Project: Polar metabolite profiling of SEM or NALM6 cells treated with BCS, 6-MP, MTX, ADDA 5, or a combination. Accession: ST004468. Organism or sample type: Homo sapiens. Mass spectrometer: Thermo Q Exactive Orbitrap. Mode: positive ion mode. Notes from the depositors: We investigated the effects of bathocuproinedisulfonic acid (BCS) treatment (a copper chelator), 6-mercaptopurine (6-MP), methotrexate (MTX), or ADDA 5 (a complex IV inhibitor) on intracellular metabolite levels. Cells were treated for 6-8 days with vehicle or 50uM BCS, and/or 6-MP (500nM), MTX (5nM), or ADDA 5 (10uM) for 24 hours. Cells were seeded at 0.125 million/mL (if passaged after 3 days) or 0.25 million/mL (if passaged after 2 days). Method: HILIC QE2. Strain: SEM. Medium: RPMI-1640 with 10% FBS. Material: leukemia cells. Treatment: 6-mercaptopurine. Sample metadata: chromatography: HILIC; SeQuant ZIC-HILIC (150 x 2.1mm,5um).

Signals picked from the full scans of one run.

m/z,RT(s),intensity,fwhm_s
115.039,452,3.3e6,19
187.071,452,1.7e6,19
256.093,453,2.7e7,13
245.065,453,1.9e7,16
145.100,453,5.7e6,9
212.103,453,5.1e6,9
171.076,453,4.8e6,13
136.076,453,4.1e6,12
174.085,453,3.5e6,12
118.086,453,3.4e6,16
130.068,453,3.0e6,9
165.055,453,2.1e6,12
192.087,453,2.1e6,19
127.076,453,1.9e6,9
285.058,453,1.8e6,16
292.102,453,1.8e6,18
123.044,453,1.7e6,9
156.074,453,1.6e6,10
189.087,457,1.0e7,12
217.082,457,2.6e6,15
191.102,457,2.3e6,9
120.066,459,1.5e7,6
116.071,459,1.3e7,7
102.055,459,4.1e6,6
122.071,459,3.2e6,9
122.084,459,2.5e6,7
208.045,459,2.5e6,7
137.082,459,1.6e6,28
98.071,460,2.7e7,12
85.076,460,1.1e7,6
101.071,460,4.4e6,6
162.113,463,5.0e6,15
85.076,468,6.3e6,7
274.103,472,6.7e6,12
278.087,472,3.3e6,10
230.027,472,3.2e6,12
156.029,472,2.5e6,19
230.113,472,2.4e6,9
101.071,475,6.1e6,6
87.092,475,2.7e6,6
126.103,475,2.6e6,6
112.087,475,2.5e6,7
122.071,475,2.4e6,6
83.060,475,2.3e6,10
128.118,475,2.2e6,7
111.092,475,2.0e6,7
81.045,475,1.6e6,7
142.098,475,1.6e6,7
125.090,477,7.7e6,22
249.108,480,1.3e7,10
232.081,480,4.9e6,10
229.082,480,3.8e6,16
116.071,480,3.0e6,10
208.045,480,2.8e6,10
248.076,480,2.2e6,10
190.035,480,2.1e6,10
168.077,480,1.9e6,10
329.061,484,9.8e6,9
261.108,484,4.6e6,10
219.098,484,2.9e6,10
351.043,484,2.6e6,10
256.045,484,2.6e6,6
276.071,484,2.2e6,10
172.061,484,2.1e6,9
322.076,484,2.1e6,10
214.071,484,1.8e6,10
162.076,484,1.8e6,10
245.076,484,1.6e6,10
166.053,486,1.1e7,7
85.076,488,4.2e6,7
203.066,493,7.6e7,9
185.056,493,4.5e7,9
167.045,493,2.4e7,9
137.035,493,2.2e7,9
187.071,493,4.8e6,7
121.040,493,2.4e6,7
247.092,493,2.4e6,18
139.050,493,2.0e6,9
155.045,494,7.3e6,10
178.071,494,5.9e6,9
235.092,494,4.3e6,9
247.057,496,5.6e6,7
98.071,497,2.3e7,4
124.087,499,1.1e8,4
217.082,500,8.2e6,12
323.012,500,5.6e6,13
118.086,500,3.6e6,19
319.005,500,3.3e6,13
192.050,502,8.3e7,7
120.066,502,1.1e7,9
250.092,502,6.5e6,9
275.087,502,5.9e6,9
359.071,502,4.0e6,7
293.097,502,3.0e6,7
132.066,502,2.2e6,9
294.081,502,2.2e6,9
274.103,502,2.2e6,9
322.076,502,2.0e6,10
230.027,502,1.9e6,7
276.071,502,1.9e6,9
173.056,502,1.6e6,9
202.035,503,1.1e7,7
102.055,505,6.3e6,9
124.087,509,6.9e7,7
219.098,512,1.6e7,9
257.077,512,7.3e6,7
250.092,512,7.0e6,10
304.066,512,5.9e6,7
275.087,512,5.2e6,9
294.082,512,4.2e6,9
201.087,512,4.1e6,9
322.076,512,3.6e6,9
230.027,512,3.6e6,7
319.077,512,3.3e6,7
238.092,512,3.2e6,9
263.087,512,3.1e6,7
148.060,512,3.0e6,9
276.071,512,2.9e6,9
232.081,512,2.6e6,10
274.103,512,2.4e6,10
278.087,512,2.3e6,10
277.103,512,2.0e6,9
247.092,512,2.0e6,7
231.097,512,1.9e6,7
208.082,512,1.9e6,7
248.076,512,1.8e6,9
264.071,512,1.8e6,7
162.076,512,1.8e6,9
137.035,512,1.7e6,7
173.056,512,1.7e6,10
220.082,512,1.7e6,10
165.087,513,2.2e7,10
212.095,513,1.2e7,15
174.040,513,6.5e6,12
293.097,513,4.7e6,15
232.043,513,2.6e6,9
194.066,513,2.6e6,10
147.029,513,2.1e6,10
208.045,515,2.3e6,10
190.035,515,2.2e6,10
338.050,515,2.0e6,10
340.047,515,1.8e6,10
120.066,516,2.6e7,13
102.055,516,8.8e6,9
74.060,516,2.6e6,12
83.060,516,1.9e6,6
713.066,518,3.2e6,9
711.069,518,2.6e6,9
715.063,518,2.4e6,9
124.087,519,3.1e7,7
203.066,521,8.3e7,12
185.056,521,2.6e7,13
167.045,521,9.9e6,13
107.065,521,2.0e6,10
78.067,521,1.7e6,10
132.066,522,1.3e8,13
441.162,522,2.5e7,12
233.077,522,1.8e7,12
125.076,522,1.1e7,12
133.069,522,7.9e6,13
215.066,522,7.0e6,9
86.060,522,5.0e6,12
225.048,522,3.1e6,9
124.087,525,3.6e7,5
132.076,527,8.3e6,10
258.110,528,1.5e8,15
104.107,530,1.5e7,21
165.088,530,1.4e7,21
156.077,530,7.3e6,18
118.079,530,2.9e6,19
132.077,533,4.5e6,7
94.062,533,3.5e6,13
90.055,533,2.1e6,13
247.092,534,1.6e6,15
275.087,536,6.2e6,18
430.108,536,4.6e6,12
118.086,536,4.6e6,43
155.045,536,1.7e6,13
334.124,536,1.6e6,10
367.038,537,2.7e6,13
323.094,537,2.0e6,13
124.087,537,1.9e6,6
170.058,539,1.1e7,13
345.056,539,9.3e6,18
348.070,540,1.8e6,15
146.092,543,2.5e6,13
249.108,545,9.0e6,38
84.044,546,2.0e7,6
664.116,546,1.3e7,12
130.044,547,1.9e6,15
147.069,547,1.8e6,13
171.149,549,3.0e6,227
147.070,549,2.7e6,16
126.022,550,9.2e6,13
130.050,552,4.1e8,16
131.053,552,2.4e7,16
232.081,552,3.3e6,20
148.073,552,2.8e6,18
147.076,553,3.7e8,16
171.076,553,8.7e6,19
101.071,555,9.4e6,9
130.054,555,2.3e6,16
233.077,558,8.8e6,18
177.039,558,6.4e6,19
268.102,559,2.5e6,37
133.061,562,6.4e7,12
87.055,562,6.9e6,12
263.087,564,5.6e7,12
245.077,564,8.1e6,12
116.034,564,3.2e6,10
141.018,564,1.8e6,20
215.066,564,1.7e6,18
333.086,565,2.3e7,19
191.066,565,7.2e6,12
361.057,565,5.0e6,20
293.097,565,4.3e6,16
383.038,565,2.9e6,16
322.076,565,2.8e6,16
166.071,565,1.7e6,15
294.081,566,8.9e6,9
347.072,566,8.4e6,13
329.061,566,7.3e6,9
106.050,566,5.8e6,9
257.077,566,5.6e6,12
336.090,566,3.8e6,20
321.092,566,3.3e6,15
276.071,566,2.5e6,16
210.061,566,2.2e6,13
224.076,566,2.1e6,10
104.071,566,2.1e6,13
188.055,566,1.8e6,12
239.066,566,1.8e6,9
250.092,568,6.4e6,12
290.098,568,1.7e6,12
84.044,572,2.5e7,12
148.054,572,1.8e6,9
154.074,574,4.2e6,15
148.060,575,2.6e8,15
102.055,575,2.0e7,15
125.000,577,4.8e6,7
144.066,577,2.3e6,25
162.076,578,1.5e7,25
180.087,578,4.8e6,23
185.071,578,2.0e6,9
206.055,580,3.4e6,16
184.073,581,6.5e8,22
367.139,581,3.3e7,12
399.144,581,5.2e6,19
125.000,581,4.9e6,12
350.071,584,2.4e6,15
184.080,587,2.8e6,25
263.087,588,9.5e6,15
262.050,588,5.8e6,22
688.134,588,3.5e6,13
184.084,588,1.6e6,23
134.045,590,5.7e6,12
505.069,593,7.7e7,13
508.073,593,1.1e7,13
120.065,593,2.1e6,9
131.118,596,3.3e6,37
419.081,596,2.2e6,16
173.021,596,1.7e6,12
321.092,597,9.6e6,18
329.061,597,3.5e6,22
477.081,599,3.1e7,18
196.060,599,5.5e6,18
149.023,599,1.7e6,370
459.070,600,8.8e6,26
275.087,600,7.3e6,26
120.066,600,4.4e6,7
250.092,603,1.3e7,15
120.066,607,8.9e6,7
428.036,607,3.0e6,16
320.108,610,5.8e6,15
166.071,612,3.1e8,18
608.089,612,5.3e6,15
204.087,612,2.3e6,16
230.066,612,2.1e6,19
120.066,613,1.1e7,12
84.044,613,2.4e6,22
166.077,615,1.7e6,19
391.284,616,2.1e6,690
293.097,619,1.3e7,13
294.082,619,1.9e6,26
210.061,620,9.4e6,15
192.050,620,7.9e6,18
322.076,620,1.9e6,23
257.077,620,1.7e6,26
191.066,622,5.8e6,15
233.027,622,3.1e6,12
174.040,622,2.4e6,19
231.097,622,2.1e6,21
350.071,623,6.7e6,22
329.061,623,3.6e6,15
390.064,623,2.1e6,25
291.082,626,3.5e6,15
332.061,626,2.4e6,26
244.045,628,1.9e6,16
204.050,629,5.0e6,12
231.011,631,6.3e6,12
314.108,632,2.9e6,13
337.087,634,1.6e6,50
263.124,635,3.5e6,12
165.087,643,1.0e7,6
216.087,643,7.9e6,6
278.087,643,7.3e6,6
277.103,643,5.7e6,6
231.097,643,5.6e6,6
321.092,643,3.4e6,6
296.097,643,2.8e6,29
249.108,643,2.8e6,6
339.103,643,2.0e6,38
295.113,643,2.0e6,6
232.081,643,1.9e6,6
319.077,643,1.8e6,15
260.076,643,1.7e6,6
347.072,650,1.1e7,19
369.054,650,4.7e6,12
489.085,654,1.8e6,15
391.098,656,3.1e6,15
261.072,659,1.7e6,16
340.087,660,1.4e7,19
313.066,662,2.6e6,15
210.061,665,1.6e7,12
508.003,666,1.9e7,15
529.971,666,5.6e6,16
405.009,666,3.8e6,15
737.993,666,2.7e6,15
570.998,666,2.0e6,16
226.056,669,2.1e6,16
365.082,671,1.4e7,24
231.011,672,3.0e6,24
136.062,672,2.0e6,68
134.045,681,3.2e6,12
177.051,681,2.7e6,12
247.056,684,3.6e6,12
277.103,688,1.8e6,12
305.098,690,3.6e6,12
327.080,691,2.3e6,12
190.035,693,3.6e6,40
225.072,693,2.5e6,39
208.045,693,2.2e6,55
229.045,694,1.9e6,39
377.082,703,1.7e6,16
236.124,705,2.2e6,21
216.050,705,2.0e6,13
364.098,708,1.4e7,13
347.072,709,5.8e6,21
247.056,712,4.7e6,16
307.077,714,4.0e6,13
123.040,714,1.9e6,15
165.087,715,3.2e6,6
278.087,715,1.8e6,6
180.087,718,1.2e7,37
162.076,718,1.1e7,37
366.066,718,6.1e6,16
322.076,721,4.1e6,16
484.976,732,5.4e6,15
502.002,732,1.8e6,15
506.945,732,1.7e6,15
364.098,735,6.2e6,15
171.149,738,2.5e6,6
307.077,739,2.0e6,14
363.067,745,2.8e6,14
483.992,751,2.1e6,17
380.042,762,2.7e6,15
408.113,794,2.0e6,15
363.055,795,4.4e6,15
385.037,795,2.7e6,17
171.149,795,2.4e6,15
345.045,795,1.7e6,15
171.149,807,2.3e6,9
171.149,816,2.3e6,8
171.149,823,2.3e6,12
171.149,836,2.5e6,24
344.058,838,1.6e7,14
322.076,838,1.5e7,14
665.128,838,2.9e6,11
304.066,838,2.4e6,14
360.032,838,1.6e6,14
155.127,849,3.2e6,17
137.104,849,2.2e6,21
171.149,865,2.3e6,11
171.149,876,2.5e6,11
175.119,881,5.8e7,26
185.127,885,2.2e7,26
171.149,887,2.5e6,14
171.149,896,2.4e6,25
171.149,930,2.4e6,33
171.149,987,2.4e6,26
176.103,1000,2.1e6,11
171.149,1004,2.4e6,19
176.103,1015,4.1e6,19
171.149,1035,2.4e6,33
163.071,1046,1.7e6,33
165.087,1071,1.5e7,34
171.149,1073,2.4e6,8
171.149,1082,2.4e6,17
168.946,1108,4.3e6,5
171.149,1110,2.7e6,26
